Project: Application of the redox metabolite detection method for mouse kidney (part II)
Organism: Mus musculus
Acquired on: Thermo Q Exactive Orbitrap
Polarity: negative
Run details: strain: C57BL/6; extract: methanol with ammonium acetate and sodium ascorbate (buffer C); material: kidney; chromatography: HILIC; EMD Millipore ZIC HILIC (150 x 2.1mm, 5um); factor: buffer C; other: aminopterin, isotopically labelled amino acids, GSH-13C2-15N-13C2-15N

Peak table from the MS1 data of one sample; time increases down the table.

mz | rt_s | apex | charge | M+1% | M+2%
111.009 | 12 | 6.4e4 | - | - | -
114.936 | 14 | 1.6e5 | - | - | -
232.925 | 23 | 6.6e4 | - | - | -
122.968 | 32 | 3.4e5 | - | - | -
115.076 | 33 | 6.0e5 | - | - | -
89.024 | 38 | 2.8e5 | - | - | -
232.925 | 44 | 7.6e4 | - | - | -
94.977 | 44 | 6.4e4 | - | - | -
166.054 | 51 | 4.9e5 | - | - | -
95.980 | 54 | 4.4e5 | - | - | -
96.977 | 56 | 3.1e5 | - | - | -
166.054 | 59 | 4.6e5 | - | - | -
173.957 | 60 | 6.4e4 | - | - | -
86.000 | 63 | 1.6e5 | - | - | -
232.925 | 63 | 1.1e5 | - | - | -
232.925 | 71 | 7.1e4 | - | - | -
260.929 | 72 | 7.4e4 | - | - | -
123.902 | 81 | 8.7e4 | - | - | -
294.904 | 81 | 7.4e4 | - | - | -
117.056 | 83 | 8.6e4 | - | - | -
309.174 | 83 | 6.2e4 | - | - | -
76.970 | 89 | 5.5e5 | - | - | -
96.977 | 92 | 2.8e5 | - | - | -
146.966 | 96 | 1.9e5 | - | - | -
107.934 | 98 | 9.7e4 | - | - | -
135.971 | 101 | 5.9e5 | - | - | -
232.925 | 101 | 8.8e4 | - | - | -
116.934 | 101 | 7.8e4 | - | - | -
105.936 | 102 | 1.7e5 | - | - | -
169.087 | 102 | 8.5e4 | - | - | -
486.256 | 103 | 1.8e5 | 2 | 41 | -
474.257 | 104 | 2.5e5 | 2 | 79 | -
485.249 | 104 | 2.2e5 | 2 | 55 | -
403.247 | 104 | 1.7e5 | - | - | -
476.272 | 104 | 1.7e5 | - | - | -
123.902 | 104 | 1.3e5 | - | - | -
473.249 | 104 | 1.1e5 | - | - | -
462.257 | 105 | 6.3e5 | 2 | 55 | -
475.265 | 105 | 2.3e5 | 2 | 40 | -
592.364 | 105 | 2.0e5 | 2 | 56 | -
745.506 | 105 | 6.4e5 | - | - | -
459.294 | 105 | 6.3e5 | 1 | 30 | -
909.554 | 105 | 6.1e5 | 1 | 57 | 19
808.517 | 105 | 5.9e5 | 1 | 46 | -
776.503 | 105 | 5.8e5 | 1 | 45 | 23
769.507 | 105 | 5.3e5 | - | - | -
416.761 | 105 | 4.9e5 | 2 | 38 | -
841.508 | 105 | 4.8e5 | 1 | 53 | -
390.745 | 105 | 4.3e5 | 2 | 42 | -
883.537 | 105 | 3.9e5 | - | - | -
793.506 | 105 | 3.1e5 | 1 | 58 | -
833.521 | 105 | 2.3e5 | - | - | -
786.539 | 105 | 2.2e5 | - | - | -
832.516 | 105 | 2.1e5 | - | - | -
721.506 | 105 | 2.0e5 | - | - | -
627.501 | 105 | 2.0e5 | - | - | -
796.521 | 105 | 1.5e5 | - | - | -
392.761 | 105 | 1.5e5 | 2 | 50 | -
403.753 | 105 | 1.5e5 | - | - | -
839.493 | 105 | 1.3e5 | - | - | -
83.060 | 105 | 1.3e5 | - | - | -
473.309 | 105 | 1.2e5 | - | - | -
473.283 | 105 | 1.1e5 | - | - | -
90.062 | 105 | 1.1e5 | - | - | -
830.501 | 105 | 1.1e5 | - | - | -
83.059 | 105 | 1.0e5 | - | - | -
96.170 | 105 | 1.0e5 | - | - | -
96.169 | 105 | 9.0e4 | - | - | -
666.062 | 105 | 8.1e4 | - | - | -
488.271 | 105 | 7.6e4 | - | - | -
490.281 | 105 | 7.5e4 | - | - | -
90.060 | 105 | 7.1e4 | - | - | -
463.288 | 105 | 7.1e4 | - | - | -
449.249 | 105 | 6.6e4 | 2 | 81 | -
367.232 | 105 | 6.5e4 | - | - | -
585.436 | 105 | 6.3e4 | - | - | -
489.277 | 106 | 1.1e5 | - | - | -
771.522 | 107 | 5.2e5 | - | - | -
770.516 | 107 | 4.5e5 | - | - | -
790.543 | 107 | 3.3e5 | - | - | -
402.746 | 107 | 2.9e5 | - | - | -
421.227 | 107 | 2.4e5 | - | - | -
417.767 | 107 | 1.7e5 | - | - | -
381.232 | 107 | 1.6e5 | - | - | -
153.992 | 107 | 1.1e5 | - | - | -
473.751 | 107 | 1.0e5 | - | - | -
321.211 | 107 | 9.1e4 | - | - | -
115.004 | 107 | 6.9e4 | - | - | -
487.262 | 107 | 6.2e4 | - | - | -
337.205 | 108 | 2.4e5 | 1 | 10 | -
365.343 | 108 | 1.3e5 | - | - | -
425.258 | 108 | 8.1e4 | - | - | -
890.560 | 108 | 2.9e5 | - | - | -
367.358 | 108 | 1.7e5 | 1 | 30 | -
529.305 | 108 | 1.0e5 | - | - | -
697.295 | 108 | 1.0e5 | - | - | -
656.233 | 108 | 9.8e4 | - | - | -
294.135 | 108 | 7.6e4 | - | - | -
366.346 | 108 | 7.5e4 | - | - | -
363.328 | 108 | 6.5e4 | - | - | -
739.515 | 109 | 5.4e5 | - | - | -
894.591 | 109 | 5.2e5 | - | - | -
397.227 | 109 | 4.1e5 | - | - | -
239.060 | 109 | 4.0e5 | - | - | -
311.296 | 109 | 3.6e5 | - | - | -
879.600 | 109 | 3.5e5 | - | - | -
791.546 | 109 | 2.2e5 | - | - | -
441.253 | 109 | 1.8e5 | - | - | -
872.602 | 109 | 1.8e5 | - | - | -
297.280 | 109 | 1.5e5 | - | - | -
132.929 | 109 | 1.5e5 | - | - | -
684.266 | 109 | 1.4e5 | - | - | -
485.279 | 109 | 1.3e5 | - | - | -
327.290 | 109 | 1.3e5 | - | - | -
628.505 | 109 | 1.2e5 | - | - | -
353.216 | 109 | 1.0e5 | - | - | -
429.374 | 109 | 1.0e5 | - | - | -
330.243 | 109 | 1.0e5 | - | - | -
673.484 | 109 | 9.6e4 | - | - | -
223.134 | 109 | 8.8e4 | - | - | -
432.222 | 109 | 7.0e4 | - | - | -
255.244 | 111 | 1.2e5 | - | - | -
279.163 | 111 | 1.2e5 | - | - | -
323.259 | 111 | 9.4e4 | - | - | -
306.252 | 111 | 5.5e5 | - | - | -
824.548 | 111 | 4.4e5 | - | - | -
892.575 | 111 | 4.2e5 | 1 | 55 | -
736.495 | 111 | 3.4e5 | - | - | -
723.520 | 111 | 2.6e5 | - | - | -
896.604 | 111 | 2.5e5 | - | - | -
325.275 | 111 | 2.3e5 | - | - | -
96.287 | 111 | 2.2e5 | - | - | -
278.221 | 111 | 2.2e5 | - | - | -
507.273 | 111 | 2.1e5 | - | - | -
313.165 | 111 | 1.8e5 | - | - | -
839.570 | 111 | 1.6e5 | - | - | -
94.733 | 111 | 1.5e5 | - | - | -
355.322 | 111 | 1.4e5 | - | - | -
96.399 | 111 | 1.4e5 | - | - | -
94.845 | 111 | 1.3e5 | - | - | -
281.232 | 111 | 1.3e5 | - | - | -
339.327 | 111 | 1.3e5 | - | - | -
281.265 | 111 | 1.1e5 | - | - | -
357.280 | 111 | 1.0e5 | - | - | -
538.510 | 111 | 1.0e5 | - | - | -
435.958 | 111 | 9.4e4 | - | - | -
94.844 | 111 | 9.2e4 | - | - | -
275.169 | 111 | 8.7e4 | - | - | -
386.238 | 111 | 8.4e4 | - | - | -
337.311 | 111 | 8.2e4 | - | - | -
555.274 | 112 | 5.5e5 | 1 | 32 | -
483.273 | 112 | 1.4e5 | - | - | -
399.269 | 112 | 8.8e4 | - | - | -
846.592 | 112 | 6.0e5 | - | - | -
299.259 | 112 | 6.0e5 | 1 | 15 | -
878.597 | 112 | 5.9e5 | - | - | -
312.172 | 112 | 5.5e5 | - | - | -
795.563 | 112 | 5.2e5 | - | - | -
876.581 | 112 | 3.8e5 | 1 | 50 | -
130.931 | 112 | 3.5e5 | - | - | -
509.288 | 112 | 2.4e5 | - | - | -
826.562 | 112 | 2.4e5 | - | - | -
880.609 | 112 | 2.2e5 | - | - | -
840.545 | 112 | 2.0e5 | - | - | -
285.222 | 112 | 2.0e5 | - | - | -
740.523 | 112 | 2.0e5 | - | - | -
864.545 | 112 | 1.8e5 | - | - | -
362.237 | 112 | 1.6e5 | - | - | -
355.265 | 112 | 1.5e5 | - | - | -
96.286 | 112 | 1.5e5 | - | - | -
295.228 | 112 | 1.4e5 | - | - | -
96.397 | 112 | 1.2e5 | - | - | -
273.186 | 112 | 1.1e5 | - | - | -
432.279 | 112 | 1.0e5 | - | - | -
341.196 | 112 | 9.1e4 | - | - | -
697.483 | 112 | 8.4e4 | - | - | -
695.469 | 112 | 6.5e4 | - | - | -
310.283 | 113 | 1.4e5 | - | - | -
239.202 | 113 | 1.2e5 | - | - | -
295.264 | 113 | 9.9e4 | - | - | -
325.217 | 113 | 9.8e4 | - | - | -
850.566 | 114 | 4.5e5 | 1 | 47 | -
792.545 | 114 | 3.6e5 | - | - | -
267.233 | 114 | 3.5e5 | - | - | -
895.594 | 114 | 3.3e5 | - | - | -
825.552 | 114 | 2.4e5 | - | - | -
270.252 | 114 | 2.2e5 | - | - | -
251.129 | 114 | 1.8e5 | - | - | -
829.583 | 114 | 1.7e5 | - | - | -
358.243 | 114 | 1.3e5 | - | - | -
309.222 | 114 | 1.2e5 | - | - | -
307.256 | 114 | 1.1e5 | - | - | -
268.236 | 114 | 1.1e5 | - | - | -
294.207 | 114 | 1.1e5 | - | - | -
531.273 | 114 | 1.1e5 | - | - | -
336.327 | 114 | 8.7e4 | - | - | -
306.244 | 114 | 7.5e4 | - | - | -
248.080 | 115 | 1.9e5 | - | - | -
275.202 | 115 | 1.7e5 | - | - | -
614.458 | 115 | 1.3e5 | - | - | -
344.154 | 115 | 1.2e5 | - | - | -
671.468 | 115 | 9.5e4 | - | - | -
251.202 | 115 | 3.9e5 | 1 | 16 | -
297.244 | 115 | 3.0e5 | - | - | -
315.291 | 115 | 2.6e5 | - | - | -
346.170 | 115 | 2.2e5 | - | - | -
269.212 | 115 | 2.1e5 | - | - | -
249.186 | 115 | 1.9e5 | - | - | -
313.078 | 115 | 1.9e5 | - | - | -
319.228 | 115 | 1.7e5 | - | - | -
790.579 | 115 | 1.7e5 | - | - | -
224.174 | 115 | 1.5e5 | - | - | -
223.028 | 115 | 1.5e5 | - | - | -
390.240 | 115 | 1.2e5 | - | - | -
251.165 | 115 | 1.2e5 | - | - | -
291.124 | 115 | 1.1e5 | - | - | -
644.600 | 115 | 9.5e4 | 1 | 41 | -
643.318 | 115 | 9.1e4 | - | - | -
317.213 | 115 | 8.6e4 | - | - | -
294.134 | 115 | 8.5e4 | - | - | -
251.096 | 115 | 8.2e4 | - | - | -
267.197 | 115 | 7.1e4 | - | - | -
343.228 | 115 | 7.1e4 | - | - | -
266.161 | 115 | 6.9e4 | - | - | -
415.249 | 115 | 6.6e4 | - | - | -
460.674 | 115 | 6.3e4 | - | - | -
286.226 | 115 | 6.2e4 | - | - | -
473.682 | 116 | 1.8e5 | - | - | -
828.580 | 117 | 2.9e5 | - | - | -
271.228 | 117 | 2.8e5 | - | - | -
213.186 | 117 | 2.8e5 | - | - | -
235.170 | 117 | 2.5e5 | - | - | -
205.160 | 117 | 2.4e5 | - | - | -
822.580 | 117 | 2.2e5 | - | - | -
299.202 | 117 | 2.0e5 | 1 | 23 | -
838.566 | 117 | 1.9e5 | - | - | -
768.551 | 117 | 1.8e5 | - | - | -
474.690 | 117 | 1.7e5 | 2 | 36 | -
236.096 | 117 | 1.5e5 | - | - | -
528.273 | 117 | 1.5e5 | - | - | -
261.646 | 117 | 1.2e5 | - | - | -
292.192 | 117 | 1.1e5 | - | - | -
254.176 | 117 | 9.9e4 | - | - | -
645.300 | 117 | 9.2e4 | - | - | -
265.217 | 117 | 7.7e4 | - | - | -
247.170 | 117 | 7.6e4 | - | - | -
371.067 | 117 | 7.4e4 | - | - | -
234.158 | 117 | 7.2e4 | - | - | -
265.157 | 118 | 2.8e5 | - | - | -
485.682 | 118 | 2.8e5 | 2 | 37 | -
241.181 | 118 | 2.2e5 | - | - | -
601.327 | 118 | 2.2e5 | - | - | -
595.290 | 118 | 1.6e5 | 1 | 38 | -
258.153 | 118 | 1.1e5 | - | - | -
462.183 | 118 | 8.1e4 | - | - | -
253.210 | 118 | 6.9e4 | - | - | -
258.241 | 118 | 6.9e4 | - | - | -
514.375 | 118 | 6.5e4 | - | - | -
643.291 | 119 | 5.9e5 | 1 | 38 | -
244.138 | 119 | 3.3e5 | - | - | -
621.307 | 119 | 3.1e5 | - | - | -
385.224 | 119 | 2.7e5 | 1 | 13 | -
255.251 | 119 | 8.9e4 | - | - | -
524.299 | 120 | 5.6e5 | 1 | 31 | -
847.596 | 120 | 2.5e5 | 1 | 44 | -
343.260 | 120 | 2.0e5 | - | - | -
552.273 | 120 | 1.6e5 | 1 | 48 | -
195.139 | 120 | 1.4e5 | - | - | -
496.268 | 120 | 1.3e5 | - | - | -
369.220 | 120 | 1.2e5 | - | - | -
331.142 | 120 | 1.2e5 | - | - | -
211.134 | 120 | 1.0e5 | - | - | -
610.375 | 120 | 9.8e4 | - | - | -
791.546 | 120 | 9.8e4 | - | - | -
377.070 | 120 | 8.0e4 | - | - | -
313.239 | 120 | 7.9e4 | - | - | -
237.150 | 120 | 7.4e4 | - | - | -
450.207 | 120 | 7.0e4 | - | - | -
544.268 | 121 | 3.8e5 | - | - | -
288.127 | 121 | 1.0e5 | - | - | -
197.155 | 121 | 3.4e5 | - | - | -
213.150 | 121 | 1.6e5 | - | - | -
280.059 | 121 | 1.6e5 | - | - | -
617.477 | 121 | 1.5e5 | - | - | -
461.682 | 121 | 1.4e5 | - | - | -
230.122 | 121 | 1.4e5 | - | - | -
348.149 | 121 | 1.4e5 | - | - | -
568.269 | 121 | 1.4e5 | - | - | -
612.391 | 121 | 1.1e5 | - | - | -
330.134 | 121 | 1.1e5 | 2 | 41 | -
569.273 | 121 | 9.9e4 | - | - | -
299.143 | 121 | 8.6e4 | - | - | -
267.160 | 121 | 8.2e4 | - | - | -
296.187 | 121 | 6.9e4 | - | - | -
345.149 | 121 | 6.6e4 | - | - | -
371.292 | 121 | 6.5e4 | - | - | -
285.207 | 121 | 6.4e4 | - | - | -
242.122 | 121 | 6.2e4 | - | - | -
240.160 | 123 | 3.8e5 | 1 | 19 | -
183.139 | 123 | 3.1e5 | - | - | -
228.160 | 123 | 1.5e5 | - | - | -
545.271 | 123 | 1.4e5 | - | - | -
266.140 | 123 | 1.1e5 | - | - | -
750.550 | 123 | 1.1e5 | - | - | -
250.145 | 123 | 1.0e5 | - | - | -
481.236 | 123 | 1.0e5 | - | - | -
221.155 | 123 | 1.0e5 | - | - | -
243.196 | 123 | 1.0e5 | - | - | -
197.118 | 123 | 9.1e4 | - | - | -
94.993 | 123 | 9.0e4 | - | - | -
155.071 | 123 | 8.8e4 | - | - | -
350.165 | 123 | 8.8e4 | - | - | -
482.289 | 123 | 8.5e4 | - | - | -
626.370 | 123 | 8.3e4 | - | - | -
169.098 | 123 | 8.1e4 | - | - | -
498.262 | 123 | 6.8e4 | - | - | -
297.128 | 123 | 6.6e4 | - | - | -
571.290 | 124 | 4.2e5 | 1 | 37 | -
464.315 | 124 | 2.5e5 | - | - | -
238.145 | 124 | 2.1e5 | - | - | -
427.213 | 124 | 1.5e5 | - | - | -
607.346 | 124 | 8.0e4 | - | - | -
270.171 | 124 | 7.3e4 | - | - | -
478.294 | 124 | 5.8e5 | 1 | 33 | -
213.103 | 124 | 3.7e5 | 2 | 30 | -
151.040 | 124 | 3.4e5 | - | - | -
371.208 | 124 | 3.2e5 | 1 | 14 | -
211.170 | 124 | 1.4e5 | - | - | -
254.140 | 124 | 1.4e5 | - | - | -
598.373 | 124 | 1.4e5 | 1 | 35 | -
622.310 | 124 | 1.3e5 | 1 | 41 | -
597.306 | 124 | 1.3e5 | 1 | 36 | -
829.584 | 124 | 1.2e5 | - | - | -
508.327 | 124 | 1.1e5 | - | - | -
437.286 | 124 | 1.0e5 | - | - | -
253.144 | 124 | 1.0e5 | - | - | -
640.349 | 124 | 9.8e4 | - | - | -
287.143 | 124 | 9.7e4 | - | - | -
191.108 | 124 | 9.5e4 | - | - | -
135.045 | 124 | 9.5e4 | - | - | -
273.128 | 124 | 9.0e4 | - | - | -
252.160 | 124 | 7.0e4 | - | - | -
497.271 | 124 | 6.1e4 | - | - | -
386.212 | 125 | 2.6e5 | - | - | -
239.165 | 125 | 4.8e5 | 1 | 16 | -
270.117 | 125 | 3.6e5 | 1 | 21 | -
433.236 | 125 | 3.5e5 | - | - | -
605.330 | 125 | 3.3e5 | - | - | -
453.282 | 125 | 3.1e5 | 1 | 23 | -
486.344 | 125 | 2.7e5 | 1 | 21 | -
462.299 | 125 | 2.6e5 | 1 | 26 | -
570.342 | 125 | 2.3e5 | 1 | 38 | -
225.150 | 125 | 1.7e5 | - | - | -
256.101 | 125 | 1.7e5 | - | - | -
484.328 | 125 | 1.2e5 | 1 | 44 | -
180.019 | 125 | 9.7e4 | - | - | -
578.347 | 125 | 9.2e4 | - | - | -
482.315 | 125 | 9.1e4 | - | - | -
251.129 | 125 | 8.5e4 | - | - | -
465.319 | 125 | 7.4e4 | - | - | -
608.358 | 125 | 7.2e4 | - | - | -
428.216 | 125 | 6.9e4 | - | - | -
599.502 | 125 | 6.5e4 | - | - | -
71.014 | 125 | 6.3e4 | - | - | -
578.310 | 127 | 1.1e5 | - | - | -
522.356 | 127 | 8.7e4 | 1 | 20 | -
460.328 | 127 | 3.7e5 | 1 | 30 | -
476.278 | 127 | 3.3e5 | 1 | 27 | -
327.139 | 127 | 1.9e5 | - | - | -
315.175 | 127 | 1.7e5 | 1 | 25 | -
258.117 | 127 | 1.4e5 | - | - | -
463.283 | 127 | 1.2e5 | - | - | -
212.129 | 127 | 1.2e5 | - | - | -
488.359 | 127 | 1.1e5 | - | - | -
459.251 | 127 | 9.7e4 | 1 | 41 | -
246.117 | 127 | 8.7e4 | - | - | -
594.342 | 127 | 8.4e4 | - | - | -
223.134 | 127 | 8.1e4 | - | - | -
555.315 | 127 | 8.0e4 | - | - | -
460.283 | 127 | 7.5e4 | - | - | -
313.123 | 127 | 7.4e4 | - | - | -
224.129 | 127 | 7.3e4 | - | - | -
461.267 | 127 | 7.2e4 | - | - | -
277.144 | 127 | 6.8e4 | - | - | -
292.192 | 127 | 6.6e4 | - | - | -
606.342 | 128 | 2.0e5 | - | - | -
457.235 | 128 | 1.6e5 | - | - | -
259.112 | 128 | 6.1e5 | 1 | 14 | -
436.284 | 128 | 3.9e5 | - | - | -
481.313 | 128 | 3.3e5 | - | - | -
616.474 | 128 | 3.1e5 | - | - | -
316.042 | 128 | 1.8e5 | - | - | -
114.936 | 128 | 1.8e5 | - | - | -
167.108 | 128 | 1.7e5 | - | - | -
330.194 | 128 | 1.4e5 | - | - | -
395.257 | 128 | 1.4e5 | 1 | 31 | -
163.113 | 128 | 1.3e5 | - | - | -
128.997 | 128 | 1.1e5 | - | - | -
290.117 | 128 | 1.1e5 | - | - | -
434.240 | 128 | 1.1e5 | - | - | -
